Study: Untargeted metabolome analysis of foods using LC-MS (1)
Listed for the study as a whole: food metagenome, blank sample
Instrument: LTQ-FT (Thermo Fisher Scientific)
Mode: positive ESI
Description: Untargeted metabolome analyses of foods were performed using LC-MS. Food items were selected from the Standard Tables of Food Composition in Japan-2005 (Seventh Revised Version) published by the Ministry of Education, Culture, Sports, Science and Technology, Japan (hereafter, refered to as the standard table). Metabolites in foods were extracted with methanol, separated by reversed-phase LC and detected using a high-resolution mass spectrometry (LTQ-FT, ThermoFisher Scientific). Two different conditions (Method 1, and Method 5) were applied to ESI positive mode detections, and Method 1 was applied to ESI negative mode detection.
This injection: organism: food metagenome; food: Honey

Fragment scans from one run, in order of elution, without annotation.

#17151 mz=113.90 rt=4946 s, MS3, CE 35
95.9431 | 100

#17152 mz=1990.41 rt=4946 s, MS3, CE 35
1842.3459 | 7; 1906.4270 | 3; 1945.5344 | 10; 1947.9038 | 5; 1955.5886 | 32;
1959.0491 | 14; 1962.5166 | 3; 1968.7571 | 12; 1970.8438 | 6; 1972.5876 | 3;
1976.3616 | 5; 1977.7786 | 32; 1979.5886 | 8; 1983.5562 | 4; 1988.0227 | 100

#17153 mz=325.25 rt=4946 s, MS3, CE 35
106.9403 | 3; 134.9296 | 4; 151.1649 | 6; 155.0086 | 3; 163.0863 | 4;
171.0325 | 7; 175.1458 | 4; 183.0757 | 4; 185.0030 | 5; 205.3283 | 3;
207.3261 | 5; 218.9513 | 3; 225.1583 | 4; 247.2945 | 25; 249.3729 | 5;
297.1675 | 6; 307.3091 | 100

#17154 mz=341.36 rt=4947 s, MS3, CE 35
123.1116 | 17; 135.5205 | 18; 145.1099 | 7; 148.7220 | 25; 152.9945 | 18;
158.7977 | 21; 161.0796 | 7; 165.0708 | 20; 187.0332 | 16; 219.0479 | 12;
233.3076 | 28; 251.3236 | 8; 299.2585 | 18; 323.2285 | 100

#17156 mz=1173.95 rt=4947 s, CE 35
436.9052 | 5; 803.4032 | 4; 825.6641 | 13; 863.5294 | 6; 886.4502 | 10;
904.8829 | 21; 1071.3832 | 11; 1097.1903 | 4; 1119.8542 | 13; 1126.2697 | 18;
1149.8389 | 35; 1151.9059 | 24; 1155.4628 | 100; 1159.0544 | 4

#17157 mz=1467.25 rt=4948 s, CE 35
450.6232 | 100

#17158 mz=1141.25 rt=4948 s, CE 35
382.9696 | 14; 494.5988 | 40; 749.3474 | 15; 823.0679 | 27; 1012.7190 | 35;
1022.1294 | 100; 1095.9611 | 65

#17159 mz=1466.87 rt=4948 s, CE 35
1010.3668 | 100

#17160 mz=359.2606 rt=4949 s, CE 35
165.1226 | 4; 251.2067 | 24; 265.2400 | 18; 310.1989 | 3; 323.3527 | 7;
332.1657 | 4; 341.2584 | 100; 342.3021 | 6

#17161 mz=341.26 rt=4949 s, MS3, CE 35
109.1472 | 4; 134.8712 | 11; 158.9717 | 8; 172.9854 | 13; 197.0516 | 9;
225.1615 | 9; 227.0153 | 3; 229.2341 | 3; 233.1362 | 10; 245.4827 | 7;
247.0267 | 18; 247.6804 | 6; 251.3563 | 9; 253.0041 | 11; 257.3861 | 9;
305.0406 | 4; 323.3691 | 100

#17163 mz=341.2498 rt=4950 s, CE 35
247.1601 | 4; 323.2754 | 100

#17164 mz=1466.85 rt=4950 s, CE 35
1133.8518 | 100
